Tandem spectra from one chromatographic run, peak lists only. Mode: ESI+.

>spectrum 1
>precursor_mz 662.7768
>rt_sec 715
#MZ, RelativeIntensity %
115.063, 57
117.079, 76
133.071, 17
137.091, 22
157.104, 58
159.120, 23
166.112, 15
175.117, 100
186.103, 27
215.123, 25
233.153, 100
244.147, 31
273.160, 16
291.188, 52
313.167, 28
349.228, 15
351.189, 19
365.108, 14
367.229, 15
380.217, 18
387.205, 23
389.220, 49
390.221, 26
409.237, 21
438.247, 23
445.242, 15
447.254, 74
458.268, 14
505.295, 64
525.305, 18
563.322, 33
619.352, 16
621.368, 62
622.368, 27
659.429, 16
660.454, 15
$$$$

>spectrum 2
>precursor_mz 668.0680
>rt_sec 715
#MZ, RelativeIntensity %
99.070, 18
117.077, 19
157.105, 33
175.116, 42
186.105, 19
215.121, 19
233.152, 26
313.172, 31
331.181, 30
365.107, 50
366.107, 14
371.209, 17
380.211, 33
389.216, 82
390.223, 29
409.225, 32
409.743, 22
429.248, 16
438.250, 66
447.255, 71
448.259, 15
458.270, 16
467.276, 31
467.765, 26
496.298, 17
505.292, 30
506.309, 21
525.299, 25
545.324, 18
563.334, 41
564.331, 21
621.370, 38
622.368, 15
665.457, 29
666.459, 16
668.069, 100
$$$$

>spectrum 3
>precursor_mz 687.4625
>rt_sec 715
#MZ, RelativeIntensity %
127.114, 10
148.102, 7
215.158, 6
223.106, 9
235.112, 7
253.130, 7
299.175, 16
321.245, 10
322.213, 6
328.192, 6
338.095, 9
349.166, 7
349.232, 19
375.186, 9
383.230, 8
387.700, 6
391.212, 8
399.284, 8
400.205, 7
401.199, 12
403.209, 100
403.296, 10
404.215, 8
404.291, 6
409.305, 8
448.343, 8
475.352, 6
487.338, 6
553.379, 6
574.415, 6
629.467, 8
669.457, 7
684.484, 20
685.447, 26
685.482, 35
687.463, 69
$$$$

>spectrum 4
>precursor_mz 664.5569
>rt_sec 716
#MZ, RelativeIntensity %
87.046, 23
115.085, 21
117.099, 39
157.116, 15
157.137, 43
175.148, 100
186.143, 16
215.182, 29
233.198, 83
244.196, 24
273.224, 17
291.247, 54
302.237, 25
325.233, 22
331.253, 23
342.255, 18
349.294, 15
351.258, 22
360.288, 16
365.171, 43
389.295, 46
409.314, 16
410.314, 18
425.354, 23
438.332, 44
447.343, 71
467.355, 20
505.388, 56
506.398, 27
525.406, 19
563.438, 47
564.440, 20
605.520, 27
621.488, 54
622.488, 24
661.566, 18
$$$$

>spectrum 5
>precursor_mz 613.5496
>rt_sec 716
#MZ, RelativeIntensity %
101.066, 6
107.097, 5
109.108, 8
111.084, 5
121.108, 5
135.095, 7
149.142, 5
163.014, 8
163.160, 12
183.131, 10
203.191, 9
215.168, 6
247.267, 15
248.267, 5
275.151, 5
285.245, 5
299.284, 15
301.208, 100
302.213, 17
303.185, 5
303.225, 5
305.270, 11
311.285, 7
326.252, 5
327.259, 5
329.243, 25
332.324, 9
333.240, 7
333.315, 7
339.146, 6
397.390, 16
411.403, 30
412.406, 17
445.291, 6
546.546, 5
613.542, 28
$$$$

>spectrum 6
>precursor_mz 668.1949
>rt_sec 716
#MZ, RelativeIntensity %
99.088, 18
117.102, 22
157.139, 28
175.150, 41
186.141, 35
233.198, 64
244.189, 21
273.715, 20
281.169, 25
291.243, 45
293.207, 16
313.232, 34
325.232, 24
331.246, 21
365.175, 54
380.287, 24
380.784, 17
389.293, 41
390.296, 29
409.313, 46
409.810, 21
429.327, 31
438.333, 24
447.342, 61
448.340, 19
467.363, 17
467.863, 21
487.377, 21
496.379, 20
505.384, 48
554.928, 18
563.435, 40
564.434, 25
621.491, 46
665.586, 21
668.193, 100
$$$$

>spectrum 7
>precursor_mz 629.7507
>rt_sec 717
#MZ, RelativeIntensity %
151.166, 7
152.174, 5
301.326, 12
317.316, 4
319.309, 100
319.343, 34
320.310, 13
320.349, 8
325.393, 4
343.352, 19
347.348, 7
371.395, 5
626.727, 5
627.737, 13
629.752, 94
$$$$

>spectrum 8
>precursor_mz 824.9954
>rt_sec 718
#MZ, RelativeIntensity %
95.118, 29
108.127, 18
124.153, 16
133.132, 29
141.139, 18
179.185, 15
191.177, 16
191.215, 13
262.210, 14
267.261, 29
274.294, 16
299.367, 30
300.238, 19
326.346, 16
337.252, 19
373.383, 20
387.383, 14
387.458, 44
481.580, 14
500.478, 15
512.500, 16
513.558, 15
515.474, 15
517.610, 14
583.698, 18
584.689, 16
605.670, 28
606.689, 15
617.730, 17
669.749, 18
687.777, 17
690.522, 14
794.824, 16
807.985, 14
821.942, 26
824.999, 100
$$$$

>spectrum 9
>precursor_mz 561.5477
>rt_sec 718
#MZ, RelativeIntensity %
81.073, 11
93.074, 21
95.092, 54
101.066, 8
109.091, 8
109.110, 37
111.089, 8
119.093, 8
123.128, 21
135.126, 19
137.109, 9
137.144, 18
147.129, 12
148.883, 11
151.156, 14
159.130, 13
161.149, 9
163.125, 9
175.165, 11
193.091, 10
193.192, 9
221.181, 8
243.236, 12
250.245, 8
261.241, 23
262.275, 13
263.257, 11
264.296, 8
266.311, 10
279.261, 100
280.265, 24
284.330, 16
306.314, 39
307.315, 13
546.585, 29
559.504, 18
$$$$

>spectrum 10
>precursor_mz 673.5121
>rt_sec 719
#MZ, RelativeIntensity %
131.102, 9
135.128, 8
199.153, 6
263.157, 10
307.297, 8
323.228, 39
324.240, 5
325.240, 5
327.263, 25
365.175, 5
495.376, 5
563.455, 5
605.520, 100
606.521, 27
607.519, 7
629.539, 6
670.571, 5
671.603, 12
$$$$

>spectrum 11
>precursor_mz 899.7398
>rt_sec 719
#MZ, RelativeIntensity %
157.135, 5
177.134, 7
218.218, 5
249.134, 8
264.210, 5
309.310, 29
310.273, 6
310.318, 6
323.183, 6
337.141, 100
338.148, 21
339.149, 12
353.345, 6
365.176, 24
464.377, 5
485.429, 6
494.414, 6
513.449, 19
514.454, 6
543.381, 5
557.484, 11
558.504, 8
572.447, 5
572.976, 7
583.531, 43
584.528, 11
631.576, 5
641.486, 6
661.570, 5
705.593, 7
895.712, 5
896.716, 6
896.835, 15
897.766, 16
897.809, 11
899.749, 44
$$$$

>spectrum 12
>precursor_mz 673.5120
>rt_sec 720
#MZ, RelativeIntensity %
106.082, 6
129.074, 5
161.110, 5
176.156, 5
183.159, 5
195.115, 5
211.167, 4
234.046, 6
301.202, 5
307.297, 8
309.306, 7
323.228, 45
324.233, 11
325.240, 15
325.302, 14
326.250, 8
327.259, 52
328.266, 5
331.187, 9
333.200, 6
334.273, 5
337.151, 5
359.260, 8
361.272, 9
367.264, 5
387.261, 7
389.272, 10
390.281, 7
464.406, 5
505.401, 5
527.465, 5
544.465, 5
605.516, 100
606.525, 41
607.527, 17
671.580, 9
$$$$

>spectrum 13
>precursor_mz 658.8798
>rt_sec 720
#MZ, RelativeIntensity %
117.099, 58
157.136, 42
159.152, 22
175.151, 100
177.140, 22
193.159, 25
195.140, 24
197.135, 27
201.180, 22
215.183, 39
222.179, 22
233.198, 64
234.202, 25
273.215, 25
291.249, 53
309.252, 25
309.310, 80
337.142, 36
345.208, 24
360.335, 25
389.290, 31
421.395, 23
425.349, 24
447.344, 58
467.359, 53
487.380, 29
541.471, 33
553.936, 36
563.437, 48
588.599, 30
592.597, 59
635.550, 23
655.549, 37
655.595, 40
656.535, 24
656.595, 27
$$$$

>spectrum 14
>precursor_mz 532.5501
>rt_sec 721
#MZ, RelativeIntensity %
95.089, 6
149.153, 6
161.117, 6
185.129, 5
193.183, 8
226.977, 6
227.223, 100
228.228, 23
331.209, 4
363.205, 4
487.380, 4
489.311, 5
513.438, 4
529.419, 4
529.485, 5
530.426, 4
$$$$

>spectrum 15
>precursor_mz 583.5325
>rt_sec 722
#MZ, RelativeIntensity %
79.057, 2
95.089, 3
113.106, 3
114.112, 3
135.092, 2
145.114, 3
147.122, 3
149.065, 3
161.139, 3
166.148, 3
193.240, 2
197.105, 2
221.178, 4
240.113, 3
243.228, 3
255.181, 2
262.283, 4
264.294, 6
265.281, 4
286.220, 2
300.209, 3
301.208, 3
301.246, 15
302.225, 3
302.253, 4
303.258, 5
306.305, 28
307.319, 3
322.231, 3
375.367, 2
411.274, 2
516.601, 2
543.489, 2
580.508, 3
581.542, 8
583.533, 100
$$$$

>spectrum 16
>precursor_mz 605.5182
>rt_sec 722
#MZ, RelativeIntensity %
90.985, 6
95.090, 11
107.093, 13
180.156, 7
183.116, 6
191.198, 6
194.143, 5
203.196, 6
205.148, 6
215.208, 7
226.982, 7
261.148, 7
261.169, 9
283.292, 6
285.304, 6
289.327, 6
291.197, 6
306.309, 30
307.315, 11
319.251, 7
323.231, 100
324.234, 22
324.322, 13
325.242, 69
326.244, 13
327.260, 56
328.265, 7
330.295, 7
351.266, 26
365.177, 41
366.176, 7
436.203, 5
603.450, 6
603.514, 10
603.556, 24
605.519, 53
$$$$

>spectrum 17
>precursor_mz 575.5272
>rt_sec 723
#MZ, RelativeIntensity %
79.058, 7
81.076, 6
97.075, 8
109.107, 7
119.092, 6
121.110, 8
122.083, 6
123.130, 6
133.112, 13
135.128, 11
139.156, 8
151.121, 11
151.166, 7
163.089, 6
163.125, 10
175.160, 6
177.147, 14
177.179, 12
179.167, 7
199.186, 7
217.135, 7
227.224, 12
233.135, 7
235.154, 100
236.158, 20
253.196, 7
261.134, 17
261.169, 7
262.141, 8
263.159, 8
337.142, 34
347.292, 8
365.172, 24
366.182, 15
573.505, 11
575.533, 23
$$$$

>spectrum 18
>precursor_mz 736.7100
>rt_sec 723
#MZ, RelativeIntensity %
85.106, 4
111.085, 5
135.118, 6
151.120, 4
193.140, 6
215.164, 4
255.257, 100
256.264, 11
269.221, 6
277.179, 4
325.249, 5
326.306, 4
327.260, 5
391.307, 8
423.339, 5
431.371, 4
451.333, 7
452.276, 5
452.375, 5
453.351, 11
482.418, 6
522.467, 5
580.488, 5
597.552, 4
605.520, 5
606.526, 7
607.524, 8
665.609, 6
670.562, 7
675.567, 4
730.259, 5
730.913, 7
733.629, 9
733.690, 5
734.643, 7
736.719, 14
$$$$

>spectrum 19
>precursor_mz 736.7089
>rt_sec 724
#MZ, RelativeIntensity %
91.061, 5
255.258, 100
256.261, 8
299.288, 5
325.246, 6
453.352, 6
602.573, 7
605.522, 5
666.606, 5
734.679, 4
$$$$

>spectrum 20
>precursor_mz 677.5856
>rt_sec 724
#MZ, RelativeIntensity %
337.139, 45
338.144, 11
365.174, 100
366.176, 14
367.263, 4
677.578, 4
$$$$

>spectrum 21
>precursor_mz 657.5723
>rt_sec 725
#MZ, RelativeIntensity %
117.099, 10
157.138, 18
175.151, 22
186.140, 9
195.158, 15
196.161, 9
233.197, 24
309.279, 11
309.313, 46
310.305, 8
319.217, 9
321.285, 9
331.262, 11
335.331, 11
339.325, 49
340.151, 9
340.329, 10
351.764, 9
380.285, 12
389.284, 13
397.311, 8
439.426, 11
447.339, 9
466.329, 9
467.369, 10
505.385, 17
563.430, 9
586.583, 15
587.572, 10
603.602, 20
620.558, 11
621.480, 12
638.593, 10
654.587, 28
655.595, 100
657.576, 36
$$$$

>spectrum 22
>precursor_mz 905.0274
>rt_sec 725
#MZ, RelativeIntensity %
99.030, 9
125.116, 8
149.076, 8
183.086, 9
189.112, 12
201.091, 8
233.158, 9
243.151, 9
244.135, 8
249.096, 11
276.134, 11
309.255, 33
310.263, 21
311.257, 17
320.727, 11
342.723, 9
368.870, 8
386.238, 8
395.259, 12
408.237, 8
513.348, 30
557.373, 11
557.576, 11
558.387, 11
651.434, 8
701.452, 8
837.400, 8
900.568, 24
901.553, 15
901.595, 14
901.675, 8
902.037, 67
902.555, 52
902.691, 14
903.050, 33
905.025, 100
$$$$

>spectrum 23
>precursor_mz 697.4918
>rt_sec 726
#MZ, RelativeIntensity %
93.061, 10
131.066, 9
133.065, 7
145.083, 7
151.138, 7
158.947, 8
165.122, 7
193.105, 8
194.097, 9
195.114, 9
219.116, 7
255.206, 16
256.209, 19
272.130, 7
279.152, 8
283.243, 11
311.174, 13
317.140, 9
319.055, 7
355.252, 8
361.217, 8
383.197, 7
385.196, 18
387.227, 17
395.344, 8
400.179, 7
411.209, 8
413.241, 12
439.287, 8
459.231, 9
554.832, 8
631.439, 8
676.507, 11
694.589, 8
695.464, 19
697.498, 100
$$$$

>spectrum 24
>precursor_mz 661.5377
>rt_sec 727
#MZ, RelativeIntensity %
99.074, 14
117.086, 17
146.112, 11
157.119, 27
175.130, 18
233.174, 12
239.121, 23
309.276, 56
310.278, 16
311.287, 10
317.175, 11
319.194, 10
321.166, 15
323.240, 14
339.283, 14
357.297, 12
373.232, 15
379.260, 22
380.208, 10
389.253, 35
390.249, 10
409.274, 13
438.295, 20
447.290, 43
448.305, 12
496.333, 15
505.340, 27
563.380, 22
564.387, 10
595.453, 9
605.451, 11
621.421, 24
622.416, 12
658.474, 15
659.519, 40
661.534, 100
$$$$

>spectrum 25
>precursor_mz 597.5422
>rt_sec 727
#MZ, RelativeIntensity %
91.050, 11
110.100, 9
123.113, 9
137.128, 8
139.109, 13
141.126, 9
145.099, 9
151.109, 9
159.113, 15
163.144, 26
165.159, 8
167.134, 8
177.084, 9
181.120, 8
191.177, 8
199.166, 12
223.209, 14
245.219, 9
247.244, 9
252.205, 10
259.122, 8
261.144, 33
261.219, 7
265.244, 12
278.180, 14
279.260, 19
289.175, 8
299.249, 11
301.182, 9
311.186, 12
341.242, 10
343.268, 7
344.227, 12
429.323, 7
525.430, 8
595.487, 100
$$$$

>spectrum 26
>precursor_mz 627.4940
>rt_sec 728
#MZ, RelativeIntensity %
99.042, 4
129.070, 4
137.098, 3
137.127, 6
139.073, 4
149.131, 5
163.146, 4
164.112, 3
181.122, 3
227.143, 3
233.151, 4
265.247, 6
285.102, 4
305.165, 4
311.255, 5
311.285, 4
313.272, 4
315.149, 5
317.160, 4
317.208, 80
318.210, 23
319.187, 10
319.221, 23
325.202, 4
340.187, 3
345.247, 11
356.059, 3
373.232, 3
377.239, 5
625.477, 15
627.498, 100
$$$$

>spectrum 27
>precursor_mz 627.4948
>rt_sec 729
#MZ, RelativeIntensity %
149.055, 3
159.110, 3
180.143, 3
203.178, 4
317.207, 70
318.208, 17
319.220, 9
345.236, 3
347.256, 4
349.214, 3
560.505, 4
625.480, 4
627.495, 100
$$$$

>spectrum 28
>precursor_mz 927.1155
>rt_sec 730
#MZ, RelativeIntensity %
179.094, 8
189.157, 6
207.103, 6
226.946, 9
309.276, 35
320.219, 6
364.256, 11
365.128, 10
399.236, 6
407.364, 8
412.370, 6
449.259, 7
464.378, 7
513.393, 11
514.399, 6
557.416, 10
559.389, 6
578.517, 7
630.475, 7
641.422, 7
843.476, 6
921.904, 6
922.658, 9
923.039, 10
923.179, 7
923.643, 11
923.695, 16
923.760, 7
923.860, 7
924.017, 11
924.127, 37
924.302, 9
924.568, 7
924.634, 54
925.135, 46
927.112, 100
$$$$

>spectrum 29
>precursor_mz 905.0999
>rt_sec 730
#MZ, RelativeIntensity %
133.089, 12
227.162, 8
255.217, 8
261.221, 8
293.141, 8
293.215, 7
300.187, 9
306.219, 7
309.275, 28
342.243, 8
353.309, 10
364.747, 7
368.224, 9
386.778, 10
387.167, 7
409.278, 7
419.274, 8
513.391, 23
514.407, 8
521.395, 7
557.416, 11
558.430, 17
558.473, 8
579.527, 8
587.423, 9
590.530, 8
689.491, 8
774.546, 8
901.609, 13
901.713, 29
902.121, 55
902.629, 87
902.731, 10
902.778, 9
903.128, 31
905.104, 100
$$$$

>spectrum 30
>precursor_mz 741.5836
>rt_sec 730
#MZ, RelativeIntensity %
132.981, 5
137.128, 6
149.096, 7
191.170, 6
218.186, 5
256.232, 19
283.241, 8
306.202, 5
321.172, 7
321.308, 6
323.194, 6
327.227, 7
411.356, 12
412.363, 7
417.329, 5
428.221, 8
431.292, 6
432.323, 6
453.292, 5
461.293, 6
501.425, 7
517.389, 7
539.428, 6
602.503, 9
604.535, 7
605.439, 23
608.490, 6
611.979, 5
675.501, 6
685.495, 6
724.553, 6
738.619, 7
739.516, 9
739.579, 21
739.630, 11
741.585, 100
$$$$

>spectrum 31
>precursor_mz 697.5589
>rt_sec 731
#MZ, RelativeIntensity %
100.106, 7
133.099, 4
159.113, 4
199.195, 4
217.152, 4
241.188, 6
255.229, 5
256.226, 8
272.247, 5
275.106, 5
276.950, 4
302.271, 4
321.236, 5
327.260, 4
345.273, 4
346.202, 5
349.203, 4
351.267, 5
384.183, 5
384.219, 5
386.061, 4
387.239, 5
389.264, 4
401.223, 5
407.213, 5
411.327, 5
413.294, 9
416.310, 5
457.368, 4
569.452, 5
631.458, 13
632.471, 9
678.591, 5
694.518, 6
695.560, 11
697.561, 100
$$$$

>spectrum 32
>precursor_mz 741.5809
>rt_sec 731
#MZ, RelativeIntensity %
149.093, 5
167.097, 5
175.146, 5
201.166, 10
209.128, 5
245.151, 7
255.198, 9
255.236, 10
256.232, 6
265.157, 6
271.266, 5
284.137, 9
304.271, 4
309.266, 6
315.225, 7
349.210, 5
386.235, 6
394.352, 6
417.253, 5
423.326, 6
433.245, 5
455.285, 5
459.336, 8
541.403, 5
549.474, 5
605.453, 8
619.487, 4
652.556, 4
676.488, 4
737.631, 6
738.587, 8
739.517, 7
739.555, 7
739.612, 8
740.018, 10
741.585, 100
$$$$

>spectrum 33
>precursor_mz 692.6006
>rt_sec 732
#MZ, RelativeIntensity %
89.060, 8
95.091, 8
133.083, 6
139.105, 6
145.108, 6
165.085, 7
170.098, 5
183.096, 5
191.171, 7
207.145, 8
223.124, 7
251.123, 8
255.192, 6
255.230, 100
256.233, 24
259.160, 5
259.243, 5
262.244, 4
267.153, 7
283.258, 9
285.280, 5
299.252, 5
300.242, 6
327.228, 5
339.276, 5
345.246, 5
353.203, 6
365.214, 7
411.246, 9
449.326, 6
604.492, 5
633.482, 5
644.416, 6
688.793, 5
689.544, 7
690.524, 14
$$$$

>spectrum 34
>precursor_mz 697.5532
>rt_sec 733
#MZ, RelativeIntensity %
85.100, 5
95.044, 7
110.101, 6
132.082, 5
135.074, 4
149.125, 5
150.056, 5
165.088, 5
171.117, 5
175.032, 4
177.138, 6
181.129, 5
190.161, 4
207.130, 4
244.197, 4
255.233, 7
256.241, 7
259.128, 4
267.260, 4
284.264, 5
312.297, 4
343.235, 6
345.234, 4
349.210, 7
387.259, 4
401.222, 4
411.265, 9
413.252, 5
413.322, 4
417.257, 4
560.486, 4
560.526, 5
631.466, 7
694.592, 4
695.530, 13
697.557, 100
$$$$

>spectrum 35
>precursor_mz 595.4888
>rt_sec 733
#MZ, RelativeIntensity %
84.086, 9
95.080, 18
96.086, 9
105.067, 7
109.099, 17
111.110, 16
113.095, 8
123.119, 7
133.041, 10
135.115, 13
139.111, 13
141.124, 24
149.146, 8
151.103, 8
151.145, 11
163.148, 13
183.177, 7
209.147, 14
217.190, 9
219.205, 9
221.193, 7
223.198, 8
225.180, 10
225.226, 12
235.207, 8
235.237, 10
245.221, 8
253.250, 28
263.242, 9
271.224, 57
281.241, 32
299.257, 100
300.251, 12
593.499, 13
593.536, 12
595.487, 58
$$$$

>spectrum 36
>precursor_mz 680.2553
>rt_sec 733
#MZ, RelativeIntensity %
337.102, 43
338.106, 11
365.133, 100
366.138, 22
367.135, 4
$$$$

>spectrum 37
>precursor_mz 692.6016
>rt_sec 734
#MZ, RelativeIntensity %
125.089, 5
139.072, 5
149.118, 5
151.109, 5
189.126, 5
189.160, 5
199.148, 5
200.140, 5
207.136, 5
219.132, 4
247.244, 4
255.228, 100
256.234, 18
271.259, 7
277.163, 5
283.261, 7
293.304, 5
309.269, 7
333.189, 5
364.275, 5
480.321, 5
525.340, 5
622.542, 9
631.468, 5
632.477, 4
633.461, 8
688.641, 5
689.492, 11
690.549, 11
690.589, 7
$$$$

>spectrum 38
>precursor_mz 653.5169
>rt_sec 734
#MZ, RelativeIntensity %
305.241, 4
337.103, 100
338.105, 25
345.237, 4
369.239, 7
$$$$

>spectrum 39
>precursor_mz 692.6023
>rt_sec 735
#MZ, RelativeIntensity %
94.058, 4
113.129, 5
149.145, 4
201.160, 4
224.158, 5
255.230, 100
256.231, 15
257.234, 5
283.257, 7
324.138, 4
339.266, 4
349.200, 5
631.471, 10
632.461, 4
633.470, 5
690.548, 8
$$$$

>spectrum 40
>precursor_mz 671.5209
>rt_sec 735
#MZ, RelativeIntensity %
87.074, 8
93.064, 8
119.069, 9
121.097, 10
127.104, 8
146.098, 7
200.158, 8
217.144, 7
225.150, 7
267.121, 13
309.276, 11
325.212, 7
327.223, 21
350.218, 9
351.193, 8
359.252, 9
361.232, 10
365.129, 8
367.148, 7
369.236, 7
387.248, 100
388.251, 30
389.260, 11
415.281, 10
466.431, 7
496.334, 10
541.428, 8
603.495, 16
604.009, 7
605.444, 8
605.510, 13
631.461, 13
632.493, 7
667.784, 8
669.508, 25
671.521, 80
$$$$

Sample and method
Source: Homo sapiens
Mass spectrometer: maXis
Study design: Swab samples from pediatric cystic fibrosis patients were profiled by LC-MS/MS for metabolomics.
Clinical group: pediatric cystic fibrosis
Method: maXis LC-MS/MS
Data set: Pediatric CF samples
Tags: Cystic fibrosis, pediatric
